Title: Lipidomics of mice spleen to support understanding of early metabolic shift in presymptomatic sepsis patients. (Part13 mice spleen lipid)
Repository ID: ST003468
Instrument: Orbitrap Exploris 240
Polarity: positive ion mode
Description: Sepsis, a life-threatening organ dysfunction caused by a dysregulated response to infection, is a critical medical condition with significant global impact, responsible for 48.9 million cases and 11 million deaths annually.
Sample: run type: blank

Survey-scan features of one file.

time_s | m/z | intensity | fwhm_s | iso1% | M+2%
1245 | 1042.771 | 7.6e4 | 30 | - | -
1245 | 732.447 | 5.4e4 | 17 | - | -
1245 | 251.185 | 5.4e4 | 16 | - | -
1246 | 607.960 | 6.3e4 | 21 | - | -
1246 | 774.900 | 5.7e4 | 9 | - | -
1246 | 742.674 | 5.3e4 | 12 | - | -
1247 | 719.536 | 7.8e4 | 13 | - | -
1247 | 956.710 | 7.6e4 | 12 | - | -
1247 | 1130.336 | 5.9e4 | 6 | - | -
1247 | 731.036 | 5.6e4 | 12 | - | -
1247 | 498.452 | 5.6e4 | 22 | - | -
1247 | 777.575 | 8.7e4 | 20 | - | -
1247 | 609.382 | 8.0e4 | 16 | - | -
1247 | 661.495 | 7.7e4 | 10 | - | -
1247 | 751.558 | 6.8e4 | 22 | - | -
1247 | 675.507 | 6.0e4 | 5 | - | -
1247 | 656.494 | 5.7e4 | 28 | - | -
1247 | 705.519 | 4.6e4 | 4 | - | -
1248 | 798.925 | 8.3e4 | 22 | - | -
1248 | 745.879 | 7.5e4 | 8 | - | -
1248 | 740.883 | 7.3e4 | 7 | - | -
1248 | 775.066 | 6.9e4 | 10 | - | -
1248 | 491.309 | 6.9e4 | 12 | - | -
1248 | 631.393 | 6.6e4 | 19 | - | -
1248 | 573.359 | 5.9e4 | 7 | - | -
1248 | 745.216 | 5.8e4 | 4 | - | -
1248 | 513.843 | 5.3e4 | 20 | - | -
1248 | 1021.701 | 5.0e4 | 6 | - | -
1248 | 500.379 | 4.7e4 | 28 | - | -
1249 | 772.568 | 1.1e5 | 12 | - | -
1249 | 809.593 | 7.1e4 | 8 | - | -
1249 | 815.596 | 6.1e4 | 4 | - | -
1249 | 797.585 | 5.7e4 | 5 | - | -
1249 | 673.414 | 5.7e4 | 27 | - | -
1249 | 1101.815 | 5.5e4 | 16 | - | -
1249 | 965.713 | 5.4e4 | 5 | - | -
1249 | 1063.785 | 5.2e4 | 5 | - | -
1249 | 484.348 | 4.9e4 | 4 | - | -
1249 | 601.374 | 4.6e4 | 5 | - | -
1249 | 790.589 | 1.2e5 | 172 | - | -
1249 | 782.582 | 8.3e4 | 56 | - | -
1249 | 571.429 | 5.1e4 | 13 | - | -
1249 | 796.746 | 5.1e4 | 3 | - | -
1250 | 855.970 | 8.4e4 | 9 | - | -
1250 | 806.593 | 7.9e4 | 8 | - | -
1250 | 760.228 | 7.7e4 | 23 | - | -
1250 | 410.856 | 6.3e4 | 73 | - | -
1250 | 735.539 | 6.3e4 | 7 | - | -
1250 | 543.842 | 6.0e4 | 31 | - | -
1250 | 617.385 | 5.1e4 | 12 | - | -
1251 | 834.616 | 5.7e4 | 12 | - | -
1251 | 387.214 | 4.8e4 | 22 | - | -
1251 | 793.578 | 4.7e4 | 9 | - | -
1251 | 850.623 | 4.7e4 | 12 | - | -
1251 | 571.461 | 8.8e4 | 136 | - | -
1251 | 830.609 | 8.4e4 | 24 | - | -
1251 | 557.445 | 6.9e4 | 18 | - | -
1251 | 755.554 | 6.1e4 | 7 | - | -
1251 | 792.573 | 5.5e4 | 5 | - | -
1251 | 639.660 | 5.0e4 | 8 | - | -
1251 | 422.882 | 5.0e4 | 14 | - | -
1251 | 529.414 | 5.0e4 | 20 | - | -
1251 | 862.621 | 4.9e4 | 7 | - | -
1251 | 718.529 | 4.8e4 | 9 | - | -
1252 | 615.488 | 7.3e4 | 77 | - | -
1252 | 628.464 | 6.8e4 | 19 | - | -
1252 | 914.678 | 6.7e4 | 6 | - | -
1252 | 205.086 | 6.4e4 | 24 | - | -
1252 | 742.674 | 5.4e4 | 7 | - | -
1252 | 385.179 | 5.1e4 | 12 | - | -
1252 | 232.092 | 5.0e4 | 8 | - | -
1252 | 789.483 | 4.9e4 | 22 | - | -
1253 | 817.943 | 1.0e5 | 20 | - | -
1253 | 833.606 | 7.5e4 | 5 | - | -
1253 | 477.302 | 7.3e4 | 9 | - | -
1253 | 413.266 | 6.6e4 | 151 | - | -
1253 | 672.526 | 6.3e4 | 18 | - | -
1253 | 1129.835 | 6.1e4 | 11 | - | -
1253 | 497.424 | 5.7e4 | 49 | - | -
1253 | 515.891 | 5.5e4 | 54 | - | -
1253 | 768.564 | 5.4e4 | 4 | - | -
1253 | 516.374 | 5.1e4 | 12 | - | -
1253 | 445.346 | 5.1e4 | 14 | - | -
1253 | 1041.635 | 5.0e4 | 31 | - | -
1253 | 508.457 | 4.8e4 | 10 | - | -
1253 | 584.359 | 4.7e4 | 15 | - | -
1253 | 817.277 | 7.5e4 | 11 | - | -
1253 | 691.507 | 7.2e4 | 9 | - | -
1253 | 559.424 | 7.0e4 | 8 | - | -
1253 | 983.716 | 6.4e4 | 15 | - | -
1253 | 535.335 | 6.1e4 | 54 | - | -
1253 | 624.472 | 5.5e4 | 6 | - | -
1254 | 636.479 | 1.0e5 | 49 | - | -
1254 | 1042.771 | 8.0e4 | 6 | - | -
1254 | 836.624 | 6.6e4 | 6 | - | -
1254 | 262.050 | 6.0e4 | 19 | - | -
1254 | 1159.357 | 5.7e4 | 9 | - | -
1254 | 920.558 | 5.4e4 | 14 | - | -
1254 | 413.885 | 5.3e4 | 16 | - | -
1254 | 1048.802 | 5.1e4 | 8 | - | -
1254 | 568.348 | 4.8e4 | 10 | - | -
1255 | 687.508 | 8.3e4 | 10 | - | -
1255 | 784.575 | 7.5e4 | 10 | - | -
1255 | 615.454 | 7.3e4 | 22 | - | -
1255 | 584.438 | 7.1e4 | 30 | - | -
1255 | 848.629 | 6.4e4 | 8 | - | -
1255 | 801.586 | 5.8e4 | 7 | - | -
1255 | 705.520 | 5.5e4 | 6 | - | -
1255 | 865.530 | 5.0e4 | 9 | - | -
1255 | 573.441 | 4.8e4 | 25 | - | -
1255 | 795.583 | 7.1e4 | 6 | - | -
1255 | 934.029 | 6.5e4 | 10 | - | -
1255 | 821.502 | 6.2e4 | 12 | - | -
1255 | 609.881 | 5.7e4 | 5 | - | -
1255 | 775.689 | 5.1e4 | 3 | - | -
1255 | 658.477 | 5.0e4 | 5 | - | -
1255 | 335.125 | 4.7e4 | 15 | - | -
1255 | 474.380 | 4.6e4 | 3 | - | -
1256 | 644.495 | 1.1e5 | 247 | - | -
1256 | 789.577 | 7.8e4 | 4 | - | -
1256 | 735.536 | 4.7e4 | 5 | - | -
1257 | 1130.335 | 5.9e4 | 5 | - | -
1257 | 614.450 | 5.4e4 | 11 | - | -
1257 | 549.917 | 5.3e4 | 8 | - | -
1257 | 345.898 | 1.1e5 | 135 | - | -
1257 | 277.910 | 1.1e5 | 169 | - | -
1257 | 876.531 | 8.2e4 | 247 | - | -
1257 | 760.548 | 7.4e4 | 10 | - | -
1257 | 953.582 | 5.2e4 | 9 | - | -
1257 | 551.345 | 5.2e4 | 10 | - | -
1257 | 601.876 | 5.0e4 | 4 | - | -
1257 | 603.453 | 4.8e4 | 11 | - | -
1257 | 645.400 | 4.6e4 | 7 | - | -
1258 | 557.348 | 6.9e4 | 30 | 61 | -
1258 | 595.371 | 5.8e4 | 6 | - | -
1258 | 565.855 | 5.8e4 | 20 | - | -
1258 | 573.359 | 4.7e4 | 9 | 104 | -
1259 | 491.309 | 6.9e4 | 11 | 50 | -
1259 | 1068.648 | 6.0e4 | 9 | - | -
1259 | 492.405 | 5.8e4 | 59 | - | -
1259 | 367.991 | 5.7e4 | 8 | - | -
1259 | 488.302 | 5.4e4 | 5 | - | -
1259 | 653.409 | 5.2e4 | 13 | - | -
1259 | 332.331 | 1.8e5 | 14 | 20 | -
1259 | 420.885 | 1.8e5 | 54 | - | -
1259 | 352.898 | 1.2e5 | 83 | - | -
1259 | 447.904 | 9.7e4 | 89 | - | -
1259 | 256.300 | 8.6e4 | 11 | - | -
1259 | 285.154 | 7.0e4 | 183 | - | -
1259 | 422.882 | 5.7e4 | 9 | - | -
1259 | 481.872 | 5.5e4 | 16 | - | -
1259 | 639.398 | 4.7e4 | 7 | - | -
1260 | 488.873 | 1.2e5 | 54 | - | -
1260 | 692.835 | 8.4e4 | 7 | - | -
1260 | 262.916 | 5.7e4 | 5 | - | -
1260 | 896.796 | 5.5e4 | 5 | - | -
1260 | 267.132 | 5.5e4 | 9 | - | -
1260 | 721.509 | 5.2e4 | 5 | - | -
1260 | 363.944 | 5.2e4 | 7 | - | -
1260 | 964.585 | 5.0e4 | 7 | - | -
1260 | 534.865 | 4.9e4 | 5 | - | -
1260 | 261.131 | 1.3e5 | 31 | - | -
1260 | 346.009 | 1.3e5 | 14 | - | -
1260 | 273.167 | 1.2e5 | 11 | - | -
1260 | 556.860 | 1.2e5 | 8 | - | -
1260 | 624.847 | 1.0e5 | 7 | - | -
1260 | 553.854 | 8.5e4 | 5 | - | -
1260 | 312.362 | 8.2e4 | 166 | - | -
1260 | 305.157 | 8.2e4 | 10 | - | -
1260 | 220.039 | 7.9e4 | 17 | - | -
1260 | 760.822 | 7.7e4 | 5 | - | -
1260 | 621.842 | 7.6e4 | 5 | - | -
1260 | 369.429 | 6.8e4 | 33 | - | -
1260 | 825.803 | 5.5e4 | 4 | - | -
1260 | 431.932 | 5.3e4 | 7 | - | -
1260 | 398.890 | 5.3e4 | 7 | - | -
1260 | 738.827 | 4.8e4 | 6 | - | -
1261 | 257.197 | 1.6e5 | 7 | - | -
1261 | 310.009 | 1.3e5 | 22 | - | -
1261 | 701.409 | 1.1e5 | 3 | - | -
1261 | 748.856 | 9.9e4 | 5 | - | -
1261 | 281.905 | 9.9e4 | 7 | - | -
1261 | 906.827 | 8.6e4 | 4 | - | -
1261 | 601.374 | 5.8e4 | 13 | - | -
1261 | 579.362 | 5.6e4 | 8 | - | -
1261 | 757.816 | 5.5e4 | 5 | - | -
1261 | 233.078 | 5.2e4 | 8 | - | -
1261 | 689.830 | 4.7e4 | 5 | - | -
1262 | 279.179 | 2.2e5 | 6 | - | -
1262 | 612.882 | 1.7e5 | 6 | 25 | -
1262 | 770.851 | 1.7e5 | 5 | - | -
1262 | 544.894 | 1.5e5 | 7 | 27 | -
1262 | 440.870 | 1.4e5 | 7 | - | -
1262 | 378.901 | 1.2e5 | 6 | - | -
1262 | 514.875 | 1.1e5 | 5 | - | -
1262 | 838.839 | 1.1e5 | 5 | - | -
1262 | 508.858 | 9.4e4 | 9 | - | -
1262 | 816.845 | 8.7e4 | 4 | - | -
1262 | 712.819 | 8.3e4 | 6 | - | -
1262 | 204.957 | 8.2e4 | 7 | - | -
1262 | 349.018 | 7.6e4 | 6 | - | -
1262 | 786.824 | 6.8e4 | 4 | - | -
1262 | 952.819 | 6.6e4 | 3 | - | -
1262 | 854.813 | 6.4e4 | 3 | - | -
1262 | 295.153 | 6.3e4 | 3 | - | -
1262 | 974.811 | 5.5e4 | 4 | - | -
1262 | 844.788 | 4.6e4 | 5 | - | -
1262 | 304.895 | 2.2e5 | 11 | - | -
1262 | 628.859 | 2.1e5 | 5 | - | -
1262 | 476.907 | 1.6e5 | 7 | - | -
1262 | 696.846 | 1.6e5 | 5 | - | -
1262 | 446.888 | 1.6e5 | 6 | - | -
1262 | 356.909 | 1.6e5 | 11 | - | -
1262 | 340.932 | 1.3e5 | 8 | - | -
1262 | 764.833 | 1.2e5 | 5 | 30 | -
1262 | 680.869 | 1.2e5 | 6 | - | -
1262 | 582.863 | 1.1e5 | 5 | - | -
1262 | 832.821 | 1.1e5 | 5 | - | -
1262 | 576.845 | 1.0e5 | 6 | - | -
1262 | 644.832 | 9.5e4 | 7 | - | -
1262 | 650.850 | 8.7e4 | 5 | - | -
1262 | 718.837 | 8.1e4 | 5 | - | -
1262 | 890.779 | 7.8e4 | 3 | - | -
1262 | 900.809 | 7.8e4 | 5 | - | -
1262 | 780.806 | 6.7e4 | 5 | - | -
1262 | 884.831 | 6.4e4 | 5 | - | -
1262 | 622.841 | 6.3e4 | 10 | - | -
1262 | 848.794 | 6.2e4 | 5 | - | -
1262 | 690.828 | 6.1e4 | 9 | - | -
1262 | 742.839 | 5.7e4 | 5 | - | -
1262 | 618.831 | 5.7e4 | 7 | - | -
1262 | 828.809 | 5.4e4 | 5 | - | -
1262 | 686.820 | 5.4e4 | 5 | - | -
1262 | 372.883 | 5.1e4 | 9 | - | -
1262 | 708.815 | 4.8e4 | 7 | - | -
1262 | 826.802 | 4.8e4 | 5 | - | -
1263 | 560.871 | 2.1e5 | 5 | - | -
1263 | 470.890 | 8.7e4 | 10 | - | -
1263 | 674.852 | 6.8e4 | 5 | - | -
1263 | 215.125 | 6.7e4 | 11 | - | -
1263 | 968.794 | 6.2e4 | 4 | - | -
1263 | 504.859 | 5.8e4 | 5 | - | -
1263 | 758.815 | 5.4e4 | 5 | - | -
1263 | 572.847 | 5.3e4 | 5 | - | -
1263 | 878.814 | 4.9e4 | 4 | - | -
1263 | 810.827 | 4.9e4 | 5 | - | -
1264 | 220.935 | 1.8e5 | 13 | - | -
1264 | 300.895 | 1.2e5 | 6 | - | -
1264 | 436.872 | 7.3e4 | 5 | - | -
1264 | 538.877 | 6.5e4 | 9 | - | -
1264 | 550.845 | 5.1e4 | 10 | - | -
1264 | 232.908 | 7.9e4 | 8 | - | -
1264 | 606.865 | 6.2e4 | 9 | - | -
1265 | 402.902 | 8.1e4 | 15 | 27 | -
1265 | 554.854 | 7.0e4 | 10 | - | -
1265 | 368.883 | 6.2e4 | 7 | - | -
1265 | 498.842 | 4.8e4 | 7 | - | -
1268 | 294.878 | 8.6e4 | 17 | - | -
1268 | 486.867 | 7.9e4 | 17 | - | -
1269 | 334.915 | 9.0e4 | 23 | - | -
1270 | 362.866 | 8.7e4 | 11 | - | -
1273 | 418.880 | 1.1e5 | 28 | - | -
1274 | 736.543 | 1.4e5 | 3 | - | -
1274 | 354.229 | 1.1e5 | 3 | - | -
1274 | 460.270 | 8.3e4 | 4 | - | -
1274 | 679.513 | 7.1e4 | 4 | - | -
1274 | 425.915 | 5.7e4 | 22 | - | -
1274 | 387.180 | 5.6e4 | 5 | - | -
1274 | 393.066 | 4.7e4 | 7 | - | -
1277 | 513.843 | 2.0e5 | 4 | - | -
1277 | 511.848 | 5.2e4 | 5 | - | -
1277 | 464.873 | 4.7e4 | 27 | - | -
1281 | 663.454 | 1.0e5 | 2 | - | -
1281 | 680.480 | 7.7e4 | 5 | - | -
1289 | 379.014 | 1.6e5 | 3 | - | -
1289 | 736.542 | 1.2e5 | 3 | - | -
1295 | 736.543 | 1.5e5 | 2 | - | -
1295 | 415.212 | 5.3e4 | 3 | - | -
1295 | 389.398 | 5.3e4 | 3 | - | -
1317 | 200.972 | 1.0e5 | 3 | - | -
1317 | 312.920 | 7.5e4 | 3 | - | -
1317 | 460.271 | 5.2e4 | 4 | - | -
